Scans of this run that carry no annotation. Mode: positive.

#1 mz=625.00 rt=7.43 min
265.1071: 13, 423.3616: 43, 424.3647: 14, 441.3721: 45, 442.3753: 13, 505.3343: 39, 511.1572: 100, 512.1608: 25, 549.3603: 17, 599.3937: 18

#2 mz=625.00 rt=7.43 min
265.1078: 12, 351.2143: 16, 423.3621: 34, 429.1886: 13, 441.3729: 32, 505.3349: 39, 511.1576: 100, 512.1608: 24, 549.3599: 21, 599.3938: 14

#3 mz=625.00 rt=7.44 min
207.0659: 14, 265.1085: 13, 351.2144: 22, 423.3623: 31, 429.1886: 25, 441.3726: 28, 505.3345: 41, 511.1578: 100, 512.1605: 24, 549.3604: 32

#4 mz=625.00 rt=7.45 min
149.0237: 14, 207.0657: 15, 351.2135: 26, 423.3619: 28, 429.1887: 40, 441.3729: 25, 505.3345: 45, 511.1573: 100, 512.1610: 24, 549.3607: 44

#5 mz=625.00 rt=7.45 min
207.0662: 17, 351.2139: 20, 353.2295: 19, 423.3621: 22, 429.1886: 39, 441.3721: 17, 505.3343: 39, 511.1577: 100, 512.1605: 22, 549.3607: 48

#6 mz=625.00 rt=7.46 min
207.0657: 16, 351.2139: 15, 353.2297: 21, 423.3620: 15, 429.1886: 29, 505.3344: 26, 511.1581: 100, 512.1605: 22, 549.3599: 43, 593.3864: 18

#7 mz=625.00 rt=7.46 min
207.0665: 14, 265.1074: 14, 353.2301: 18, 429.1892: 16, 443.2337: 22, 505.3348: 19, 511.1578: 100, 512.1620: 24, 549.3605: 36, 593.3858: 20

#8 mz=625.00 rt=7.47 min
149.0239: 13, 207.0659: 14, 265.1078: 15, 443.2329: 34, 505.3346: 15, 511.1580: 100, 512.1605: 24, 549.3607: 29, 593.3869: 21, 604.2778: 16

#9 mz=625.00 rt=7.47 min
207.0662: 14, 265.1078: 15, 351.2142: 17, 443.2332: 50, 511.1574: 100, 512.1605: 25, 549.3610: 27, 593.3867: 25, 597.3582: 14, 604.2779: 19

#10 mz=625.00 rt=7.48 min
265.1082: 16, 347.2669: 19, 351.2148: 22, 443.2326: 54, 511.1577: 100, 512.1617: 23, 549.3609: 28, 593.3866: 36, 597.3585: 18, 604.2777: 21

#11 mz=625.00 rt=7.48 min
84.9598: 23, 279.0948: 22, 347.2678: 29, 351.2142: 25, 443.2333: 54, 511.1581: 100, 512.1611: 24, 549.3594: 32, 593.3865: 57, 597.3599: 32

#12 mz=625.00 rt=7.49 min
201.0471: 36, 279.0936: 34, 298.2533: 33, 359.2668: 36, 443.2338: 50, 503.3193: 34, 511.1573: 93, 549.3621: 46, 593.3865: 100, 597.3594: 49

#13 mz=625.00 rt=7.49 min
84.9600: 32, 201.0468: 35, 279.0940: 33, 298.2535: 30, 359.2668: 31, 423.3617: 33, 503.3176: 36, 511.1576: 41, 593.3864: 100, 597.3587: 37

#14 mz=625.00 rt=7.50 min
84.9601: 29, 201.0472: 29, 279.0947: 30, 298.2535: 26, 423.3620: 40, 503.3182: 43, 505.3326: 25, 593.3864: 100, 594.3911: 28, 597.3587: 28

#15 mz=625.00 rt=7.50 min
84.9595: 29, 201.0469: 28, 279.0935: 30, 298.2528: 24, 423.3629: 50, 441.3725: 26, 503.3180: 46, 593.3864: 100, 594.3883: 25, 597.3571: 24

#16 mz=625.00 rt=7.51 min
84.9599: 33, 139.1226: 33, 201.0467: 31, 279.0933: 30, 298.2534: 27, 303.2800: 46, 423.3608: 55, 441.3723: 36, 503.3188: 53, 593.3867: 100

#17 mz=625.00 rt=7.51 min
84.9598: 20, 139.1231: 63, 221.2013: 36, 279.0943: 18, 303.2798: 100, 304.2837: 22, 423.3619: 36, 441.3716: 26, 503.3183: 36, 593.3861: 54

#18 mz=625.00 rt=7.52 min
84.9598: 8, 139.1231: 56, 201.0470: 8, 221.2012: 34, 303.2800: 100, 304.2832: 21, 423.3619: 15, 441.3720: 12, 503.3190: 14, 593.3865: 21

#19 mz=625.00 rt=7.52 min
139.1230: 56, 140.1261: 5, 221.2015: 34, 303.2795: 100, 304.2826: 21, 423.3612: 8, 429.1880: 9, 441.3726: 6, 503.3181: 9, 593.3864: 11

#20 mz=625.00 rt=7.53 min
139.1232: 56, 221.2016: 34, 222.2043: 5, 303.2801: 100, 304.2836: 22, 423.3625: 6, 429.1892: 10, 441.3719: 5, 503.3193: 7, 593.3867: 8

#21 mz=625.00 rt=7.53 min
139.1230: 55, 221.2014: 33, 303.2798: 100, 304.2831: 21, 357.1686: 5, 423.3619: 5, 429.1887: 11, 441.3723: 5, 503.3183: 7, 593.3867: 7

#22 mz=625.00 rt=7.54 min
84.9602: 5, 139.1232: 53, 221.2019: 32, 303.2799: 100, 304.2831: 22, 423.3633: 6, 429.1890: 13, 441.3723: 5, 503.3185: 9, 593.3862: 6

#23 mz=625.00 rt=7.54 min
84.9600: 9, 139.1230: 52, 221.2013: 33, 279.0944: 8, 303.2797: 100, 304.2824: 21, 423.3618: 10, 429.1888: 15, 503.3188: 14, 593.3871: 8

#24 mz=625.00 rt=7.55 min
84.9596: 18, 139.1228: 54, 201.0470: 18, 221.2015: 33, 279.0937: 17, 303.2798: 100, 304.2825: 21, 423.3621: 19, 429.1875: 16, 503.3190: 24

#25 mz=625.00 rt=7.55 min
84.9600: 38, 139.1223: 50, 201.0468: 41, 221.2012: 32, 279.0941: 34, 303.2800: 100, 423.3621: 42, 441.3714: 36, 503.3186: 49, 597.3599: 44

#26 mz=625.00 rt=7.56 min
84.9595: 66, 201.0465: 60, 279.0939: 62, 298.2531: 47, 303.2804: 61, 423.3612: 80, 441.3722: 66, 503.3180: 72, 505.3328: 47, 597.3582: 100

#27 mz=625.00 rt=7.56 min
84.9598: 53, 201.0470: 58, 268.2646: 32, 279.0939: 52, 298.2531: 38, 300.2684: 38, 423.3612: 76, 441.3729: 67, 503.3180: 52, 597.3588: 100

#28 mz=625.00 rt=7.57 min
84.9597: 34, 201.0471: 34, 279.0940: 39, 298.2533: 27, 399.2001: 27, 423.3622: 44, 441.3721: 42, 503.3183: 29, 597.3598: 100, 598.3641: 32

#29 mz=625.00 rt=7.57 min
84.9600: 28, 201.0469: 24, 279.0946: 24, 300.2686: 20, 339.1211: 21, 399.2003: 26, 423.3610: 25, 441.3726: 24, 597.3607: 100, 598.3653: 30

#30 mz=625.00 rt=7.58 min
84.9599: 26, 201.0465: 22, 236.1440: 18, 279.0941: 24, 300.2691: 20, 339.1212: 23, 349.1976: 18, 399.1982: 25, 597.3607: 100, 598.3643: 32

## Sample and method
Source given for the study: cover crops
Study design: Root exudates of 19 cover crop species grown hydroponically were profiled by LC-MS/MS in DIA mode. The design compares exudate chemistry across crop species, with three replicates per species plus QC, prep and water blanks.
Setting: hydroponic
Method: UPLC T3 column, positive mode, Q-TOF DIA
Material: root exudate
Data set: CoverCrop RootExudates LCMS/MS DIA
MassIVE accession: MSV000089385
